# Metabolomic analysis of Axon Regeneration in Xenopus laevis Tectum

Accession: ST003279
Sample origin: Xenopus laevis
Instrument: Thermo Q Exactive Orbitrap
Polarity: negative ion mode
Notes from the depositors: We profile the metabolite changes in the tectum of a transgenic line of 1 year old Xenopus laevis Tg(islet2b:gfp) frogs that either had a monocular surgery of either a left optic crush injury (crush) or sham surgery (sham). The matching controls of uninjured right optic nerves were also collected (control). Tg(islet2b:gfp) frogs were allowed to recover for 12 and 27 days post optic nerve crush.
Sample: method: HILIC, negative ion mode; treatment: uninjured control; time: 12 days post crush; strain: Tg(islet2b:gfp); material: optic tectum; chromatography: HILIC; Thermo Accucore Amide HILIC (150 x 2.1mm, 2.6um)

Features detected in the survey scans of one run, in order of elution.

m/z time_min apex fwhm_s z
169.8330 13.39 4.8e4 13 -
307.9906 13.39 4.4e4 5 -
153.9914 13.39 4.4e4 12 -
168.9121 13.39 4.1e4 4 -
190.8942 13.39 4.0e4 8 -
177.8443 13.39 3.9e4 6 -
125.8982 13.39 3.9e4 5 -
161.8415 13.39 3.8e4 5 -
187.1067 13.39 3.6e4 5 -
182.0221 13.39 3.6e4 5 -
162.9022 13.39 3.5e4 6 -
159.8445 13.39 3.3e4 6 -
248.9735 13.39 3.2e4 12 -
140.9120 13.39 3.1e4 5 -
145.9228 13.39 3.0e4 5 -
179.8919 13.39 2.9e4 4 -
121.0034 13.39 2.8e4 6 -
126.9350 13.39 2.6e4 13 -
230.0074 13.39 2.6e4 6 -
328.1284 13.39 2.5e4 13 -
395.1763 13.39 2.5e4 5 -
280.0705 13.39 2.4e4 5 -
211.9733 13.39 2.3e4 9 -
180.9726 13.39 2.3e4 6 -
199.7998 13.39 2.2e4 4 -
219.0907 13.39 2.1e4 6 -
220.8142 13.39 2.1e4 5 -
325.1847 13.39 2.0e4 19 -
197.0381 13.39 1.9e4 5 -
117.0197 13.39 1.9e4 6 -
154.8680 13.39 1.8e4 8 -
171.8314 13.39 1.8e4 13 -
257.0469 13.39 1.8e4 5 -
137.8910 13.39 1.8e4 5 -
142.9090 13.39 1.8e4 5 -
184.0192 13.39 1.7e4 5 -
209.9489 13.39 1.6e4 6 -
119.9460 13.39 1.6e4 6 -
278.0736 13.39 1.6e4 7 -
163.8386 13.39 1.6e4 4 -
128.9320 13.39 1.5e4 10 -
199.7987 13.39 1.4e4 13 -
157.8620 13.39 1.4e4 8 -
129.0184 13.39 1.4e4 7 -
142.9283 13.39 1.3e4 5 -
118.9299 13.39 1.3e4 5 -
277.1310 13.39 1.3e4 13 -
157.8719 13.39 1.3e4 5 -
121.0286 13.39 1.3e4 4 -
172.8420 13.39 1.2e4 12 -
181.8370 13.39 1.2e4 8 -
287.1518 13.39 1.2e4 5 -
261.0998 13.39 1.2e4 5 -
168.9888 13.39 1.2e4 16 -
353.0764 13.39 1.1e4 13 -
408.1798 13.39 1.1e4 5 -
138.0188 13.39 1.1e4 8 -
158.0717 13.39 1.1e4 6 -
163.8967 13.39 1.1e4 7 -
789.3976 13.39 1.1e4 6 -
157.0595 13.39 1.1e4 5 -
183.9198 13.39 1.0e4 12 -
203.8441 13.39 1.0e4 6 -
263.1154 13.39 9.9e3 13 -
368.0845 13.39 9.9e3 14 -
165.9851 13.39 9.6e3 12 -
287.0784 13.39 9.6e3 9 -
90.0086 13.39 9.6e3 9 -
335.9988 13.39 9.5e3 13 -
253.8272 13.39 9.2e3 5 -
119.9929 13.39 9.2e3 10 -
258.8192 13.39 9.0e3 6 -
144.0560 13.39 8.9e3 5 -
116.9199 13.39 8.9e3 10 -
337.9959 13.39 8.6e3 10 -
337.0818 13.39 8.3e3 12 -
219.8552 13.41 1.5e5 8 -
391.1897 13.41 1.1e5 6 1
134.8652 13.41 9.9e4 5 -
345.1840 13.41 8.2e4 5 1
228.9941 13.41 8.0e4 12 -
188.8972 13.41 7.2e4 5 -
231.0711 13.41 7.1e4 5 1
421.2273 13.41 6.9e4 18 1
232.1092 13.41 6.1e4 10 -
298.0969 13.41 5.8e4 6 1
164.8355 13.41 5.7e4 5 -
125.8993 13.41 5.0e4 5 -
293.0898 13.41 5.0e4 5 1
260.1409 13.41 4.8e4 6 1
128.9587 13.41 4.8e4 10 -
110.9990 13.41 4.7e4 6 -
182.9882 13.41 4.7e4 5 -
209.0616 13.41 4.5e4 6 -
246.1250 13.41 4.2e4 10 -
206.0127 13.41 4.1e4 12 -
116.0029 13.41 3.7e4 5 -
423.2079 13.41 3.7e4 5 1
284.0813 13.41 3.6e4 6 -
259.8167 13.41 3.5e4 5 -
